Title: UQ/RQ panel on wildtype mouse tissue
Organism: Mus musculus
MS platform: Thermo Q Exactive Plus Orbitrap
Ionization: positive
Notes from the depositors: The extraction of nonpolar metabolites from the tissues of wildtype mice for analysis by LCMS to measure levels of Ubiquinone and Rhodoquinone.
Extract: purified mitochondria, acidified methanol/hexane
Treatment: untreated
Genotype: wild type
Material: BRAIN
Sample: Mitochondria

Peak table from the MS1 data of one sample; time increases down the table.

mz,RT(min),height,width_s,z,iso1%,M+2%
772.535,5.89,4.4e4,13,-,-,-
927.762,5.89,4.4e4,12,-,-,-
703.546,5.90,3.9e4,68,-,-,-
610.627,5.91,8.4e4,32,1,48,-
790.548,5.92,7.1e4,4,-,-,-
811.585,5.93,1.1e5,70,-,-,-
748.563,5.93,8.0e4,126,-,-,-
981.279,5.94,8.9e4,43,1,98,-
631.622,5.94,4.2e4,12,-,-,-
890.634,5.94,4.0e4,22,-,-,-
894.754,5.95,1.4e5,8,-,-,-
926.747,5.95,6.0e4,7,1,75,-
925.732,5.95,5.6e4,6,-,-,-
906.733,5.96,1.8e5,5,1,69,-
834.574,5.96,6.2e4,5,-,-,-
895.740,5.97,1.7e5,12,-,-,-
917.825,5.97,5.4e4,6,-,-,-
868.746,5.98,5.6e4,8,-,-,-
941.685,5.98,4.4e4,6,1,54,-
946.786,5.99,1.3e5,8,1,73,54
916.805,5.99,1.0e5,10,-,-,-
869.726,5.99,8.9e4,12,-,-,-
918.826,5.99,5.5e4,7,-,-,-
922.769,6.00,1.3e5,12,1,47,-
890.786,6.02,1.4e5,10,-,-,-
891.804,6.02,8.7e4,9,-,-,-
864.778,6.02,7.8e4,12,1,57,-
862.682,6.02,6.6e4,6,-,-,-
842.555,6.03,7.5e4,55,1,23,-
861.682,6.03,4.3e4,7,-,-,-
834.577,6.05,5.6e4,9,-,-,-
902.716,6.05,4.8e4,7,1,39,-
924.797,6.05,3.9e4,12,-,-,-
870.746,6.06,1.5e5,12,-,-,-
901.738,6.06,9.0e4,16,-,-,-
844.743,6.06,5.2e4,8,-,-,-
875.705,6.08,4.7e4,12,-,-,-
863.527,6.10,5.6e4,23,-,-,-
987.827,6.11,4.5e4,7,1,66,-
822.632,6.12,4.1e4,16,-,-,-
832.593,6.15,7.0e4,44,-,-,-
833.569,6.16,5.2e4,6,-,-,-
798.536,6.16,4.7e4,118,1,51,-
899.774,6.17,7.0e4,14,-,-,-
750.535,6.17,4.9e4,58,-,-,-
820.597,6.17,3.8e4,8,-,-,-
884.516,6.17,3.7e4,30,-,-,-
977.756,6.18,6.7e4,6,1,78,28
993.728,6.18,4.9e4,6,1,64,37
921.743,6.19,8.9e4,9,-,-,-
897.756,6.19,4.8e4,8,-,-,-
873.766,6.21,4.5e4,10,1,67,-
833.595,6.21,4.3e4,9,-,-,-
896.749,6.22,6.7e4,7,-,-,-
834.589,6.23,4.7e4,33,-,-,-
642.508,6.23,3.7e4,62,-,-,-
862.527,6.26,1.1e5,65,-,-,-
631.622,6.29,4.7e4,36,-,-,-
623.515,6.29,3.9e4,7,-,-,-
610.516,6.30,4.6e4,6,-,-,-
863.693,6.31,1.7e5,8,1,66,26
901.639,6.31,1.3e5,4,1,68,29
753.543,6.34,4.0e4,17,-,-,-
948.801,6.39,6.2e4,6,1,74,-
950.814,6.40,7.5e4,6,-,-,-
803.596,6.40,4.9e4,143,-,-,-
927.742,6.42,1.7e5,6,1,65,30
610.615,6.42,7.4e4,14,-,-,-
943.715,6.43,1.8e5,6,1,65,36
773.445,6.43,7.7e4,64,-,-,-
892.815,6.44,4.1e4,11,-,-,-
917.700,6.46,1.4e5,6,-,-,-
734.733,6.46,5.3e4,7,1,50,15
901.730,6.47,1.2e5,7,-,-,-
902.720,6.47,7.8e4,7,-,-,-
919.700,6.48,9.6e4,9,1,59,-
921.717,6.48,4.3e4,10,-,-,-
903.734,6.49,9.0e4,9,1,56,-
840.690,6.51,1.0e5,4,1,64,26
863.522,6.51,5.0e4,31,1,41,-
872.773,6.53,1.5e5,8,1,62,28
877.726,6.53,7.4e4,7,1,61,-
846.760,6.53,6.8e4,7,1,58,-
851.696,6.53,5.5e4,13,1,62,-
893.689,6.54,7.4e4,9,1,63,-
610.628,6.55,7.2e4,9,1,47,-
809.596,6.60,5.1e4,6,-,-,-
771.645,6.60,4.1e4,13,-,-,-
714.588,6.61,5.2e4,10,1,51,-
612.609,6.66,1.7e5,11,1,49,-
773.434,6.66,9.6e4,22,-,-,-
686.402,6.66,7.9e4,43,1,36,12
908.757,6.66,6.4e4,25,1,70,-
835.585,6.66,5.6e4,44,-,-,-
625.401,6.66,4.8e4,133,-,-,-
669.425,6.66,4.6e4,2,1,42,-
879.605,6.66,4.0e4,9,1,57,-
822.627,6.69,3.8e4,20,-,-,-
890.648,6.70,4.6e4,130,-,-,-
832.649,6.71,4.1e4,9,-,-,-
